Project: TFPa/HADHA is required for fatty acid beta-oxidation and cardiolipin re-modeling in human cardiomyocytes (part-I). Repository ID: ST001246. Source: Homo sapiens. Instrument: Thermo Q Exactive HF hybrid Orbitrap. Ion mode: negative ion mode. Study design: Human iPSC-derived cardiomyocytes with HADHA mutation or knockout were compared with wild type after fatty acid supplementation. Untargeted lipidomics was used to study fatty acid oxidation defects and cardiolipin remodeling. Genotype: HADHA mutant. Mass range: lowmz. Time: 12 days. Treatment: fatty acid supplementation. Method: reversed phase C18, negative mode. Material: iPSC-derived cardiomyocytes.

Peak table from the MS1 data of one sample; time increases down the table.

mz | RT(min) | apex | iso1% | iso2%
114.329 | 3.12 | 2.9e5 | - | -
323.257 | 3.12 | 2.5e5 | - | -
381.312 | 3.12 | 2.3e5 | - | -
471.232 | 3.12 | 1.2e5 | - | -
379.252 | 3.12 | 6.5e5 | - | -
341.223 | 3.12 | 6.4e5 | - | -
284.182 | 3.12 | 3.1e5 | - | -
729.628 | 3.12 | 2.4e5 | 57 | -
507.377 | 3.12 | 1.2e5 | - | -
439.284 | 3.13 | 2.2e5 | - | -
359.296 | 3.14 | 1.0e6 | 24 | -
450.315 | 3.14 | 3.8e5 | - | -
102.931 | 3.14 | 3.8e5 | - | -
122.035 | 3.15 | 2.6e5 | - | -
215.899 | 3.15 | 1.4e5 | - | -
212.019 | 3.15 | 7.6e5 | - | -
202.987 | 3.17 | 1.5e5 | - | -
212.097 | 3.17 | 1.5e5 | - | -
118.968 | 3.17 | 1.2e5 | - | -
734.396 | 3.17 | 6.5e5 | 51 | -
744.424 | 3.17 | 5.0e5 | - | -
393.283 | 3.17 | 3.1e5 | 29 | -
758.440 | 3.17 | 2.8e5 | - | -
121.943 | 3.17 | 1.7e5 | - | -
212.101 | 3.17 | 1.4e5 | - | -
143.915 | 3.17 | 1.3e5 | - | -
698.418 | 3.18 | 3.9e5 | 48 | -
258.252 | 3.18 | 1.4e5 | - | -
509.331 | 3.19 | 2.5e5 | - | -
479.375 | 3.20 | 2.7e5 | 27 | -
212.056 | 3.21 | 2.3e5 | - | -
212.022 | 3.21 | 4.2e5 | - | -
359.296 | 3.22 | 5.9e5 | 26 | -
208.354 | 3.22 | 1.3e5 | - | -
136.891 | 3.22 | 1.2e5 | - | -
171.102 | 3.22 | 1.1e5 | - | -
212.015 | 3.23 | 4.5e5 | - | -
477.359 | 3.23 | 3.9e5 | 32 | -
431.193 | 3.23 | 1.4e5 | - | -
435.348 | 3.23 | 1.2e5 | - | -
